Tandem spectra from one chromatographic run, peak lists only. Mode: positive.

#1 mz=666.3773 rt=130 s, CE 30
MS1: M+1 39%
mz,intensity
89.396,4
96.237,5
165.797,4
184.073,100

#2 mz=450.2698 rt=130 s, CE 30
mz,intensity
51.671,86
66.684,78
88.112,100
371.752,90

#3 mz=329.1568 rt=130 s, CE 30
mz,intensity
61.966,83
70.670,100
94.533,90
280.311,85

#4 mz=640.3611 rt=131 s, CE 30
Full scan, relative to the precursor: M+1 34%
mz,intensity
86.096,4
184.073,100

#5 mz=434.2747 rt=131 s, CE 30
mz,intensity
61.290,63
72.131,55
88.112,100
140.670,55
324.588,51

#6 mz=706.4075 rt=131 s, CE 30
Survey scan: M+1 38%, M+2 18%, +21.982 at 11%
mz,intensity
184.073,100

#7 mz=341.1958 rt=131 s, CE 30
mz,intensity
61.973,100
71.094,95
78.932,95
155.926,91

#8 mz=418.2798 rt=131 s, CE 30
mz,intensity
50.530,56
123.080,100
195.960,63
211.660,58
331.540,69

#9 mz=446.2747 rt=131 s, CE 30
mz,intensity
62.268,46
88.112,100
125.639,43
140.871,46
146.311,51

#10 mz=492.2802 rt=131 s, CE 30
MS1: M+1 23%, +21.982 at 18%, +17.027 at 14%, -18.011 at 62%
mz,intensity
101.059,58
111.082,57
315.731,52
363.171,100
380.179,55

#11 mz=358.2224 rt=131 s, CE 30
mz,intensity
59.060,72
60.822,100
74.372,83
88.633,87
94.852,84
141.054,70
185.623,83
187.150,65
287.626,94

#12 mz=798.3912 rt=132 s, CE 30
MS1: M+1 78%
mz,intensity
184.073,100
202.948,19
225.113,63
306.946,26
462.058,22
467.230,27
606.665,23
676.603,21

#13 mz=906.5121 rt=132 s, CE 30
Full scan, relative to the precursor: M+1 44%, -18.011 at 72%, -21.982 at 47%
mz,intensity
184.073,100

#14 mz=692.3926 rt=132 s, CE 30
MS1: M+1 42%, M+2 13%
mz,intensity
184.073,100

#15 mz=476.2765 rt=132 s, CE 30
mz,intensity
64.480,71
88.112,100
112.307,68
135.459,76
204.286,72
210.454,96
243.619,86
363.175,90

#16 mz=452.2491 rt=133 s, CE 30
mz,intensity
97.065,11
120.317,9
137.599,9
311.258,100

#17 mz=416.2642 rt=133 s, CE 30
mz,intensity
88.112,52
119.085,100
120.089,40
277.176,25

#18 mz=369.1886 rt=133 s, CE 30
mz,intensity
77.061,61
83.085,60
113.061,58
195.028,58
209.081,100

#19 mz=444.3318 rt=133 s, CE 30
mz,intensity
75.028,71
88.112,92
89.060,73
121.114,64
315.181,100

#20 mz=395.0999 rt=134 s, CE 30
mz,intensity
61.280,73
77.756,77
126.540,76
183.535,71
256.997,100
282.977,83
329.129,81

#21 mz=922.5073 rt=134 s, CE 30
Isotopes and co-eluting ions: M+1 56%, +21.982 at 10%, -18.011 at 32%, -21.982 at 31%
mz,intensity
184.073,100

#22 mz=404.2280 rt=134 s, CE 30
mz,intensity
59.060,43
75.943,30
88.112,100
97.065,48
97.103,32
225.285,34
249.884,34
272.091,30

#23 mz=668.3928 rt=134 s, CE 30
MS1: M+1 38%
mz,intensity
86.096,4
102.091,12
184.052,5
184.073,100

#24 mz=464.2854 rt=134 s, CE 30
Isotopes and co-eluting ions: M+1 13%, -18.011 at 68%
mz,intensity
56.495,78
64.626,91
69.553,80
88.112,100
99.045,100
132.233,89
196.290,96
233.897,85

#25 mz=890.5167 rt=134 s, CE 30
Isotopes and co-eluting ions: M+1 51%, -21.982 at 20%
mz,intensity
184.073,100

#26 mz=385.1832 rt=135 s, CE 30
mz,intensity
55.339,86
88.111,82
101.404,84
123.041,100
198.228,73

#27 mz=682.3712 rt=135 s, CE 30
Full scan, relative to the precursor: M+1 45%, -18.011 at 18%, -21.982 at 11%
mz,intensity
86.096,4
184.073,100

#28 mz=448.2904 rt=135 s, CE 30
mz,intensity
85.028,54
88.112,100
88.561,17
158.628,17
182.695,17
193.607,17

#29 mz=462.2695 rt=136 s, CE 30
mz,intensity
51.938,45
88.112,100
97.065,47
99.043,52
103.998,53
114.850,53
184.073,88

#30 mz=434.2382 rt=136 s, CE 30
mz,intensity
88.112,100
97.064,69
112.107,35
169.085,45

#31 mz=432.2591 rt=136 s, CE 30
mz,intensity
88.112,100
97.065,29
119.085,90
135.081,58

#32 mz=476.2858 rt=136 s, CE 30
mz,intensity
56.889,46
88.112,100
124.050,57
335.258,68
367.695,56
446.724,50

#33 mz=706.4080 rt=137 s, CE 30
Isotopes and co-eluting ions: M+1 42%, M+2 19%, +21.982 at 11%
mz,intensity
184.073,100

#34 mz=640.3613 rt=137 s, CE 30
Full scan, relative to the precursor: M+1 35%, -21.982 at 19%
mz,intensity
184.073,100

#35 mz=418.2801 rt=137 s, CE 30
mz,intensity
132.874,100
263.317,89
264.198,86

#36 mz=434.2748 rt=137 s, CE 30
mz,intensity
74.097,60
81.114,59
88.112,100
97.065,74
99.044,86
305.964,45

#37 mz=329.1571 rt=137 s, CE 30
mz,intensity
92.937,80
100.940,72
116.925,63
229.921,73
243.010,60
329.157,100

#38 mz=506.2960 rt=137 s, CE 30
mz,intensity
59.060,43
88.112,100
99.044,46
112.955,37
168.047,32

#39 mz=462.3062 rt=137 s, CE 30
mz,intensity
51.061,46
59.061,67
79.937,52
88.112,100
97.065,56
99.044,61
113.060,68
123.081,69
147.086,50
299.259,72

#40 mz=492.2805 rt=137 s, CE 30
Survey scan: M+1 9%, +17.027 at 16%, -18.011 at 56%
mz,intensity
54.150,33
78.717,30
151.748,35
363.172,100

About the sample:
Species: Caenorhabditis elegans
Mass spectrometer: Thermo Orbitrap ID-X Tribrid
Time: day 1 adult
Genotype: wild type
Medium: NGM plates with OP50, 51 mM NaCl
Material: whole worms (day 1 adults)
Method: positive mode lipidomics, C18
Sample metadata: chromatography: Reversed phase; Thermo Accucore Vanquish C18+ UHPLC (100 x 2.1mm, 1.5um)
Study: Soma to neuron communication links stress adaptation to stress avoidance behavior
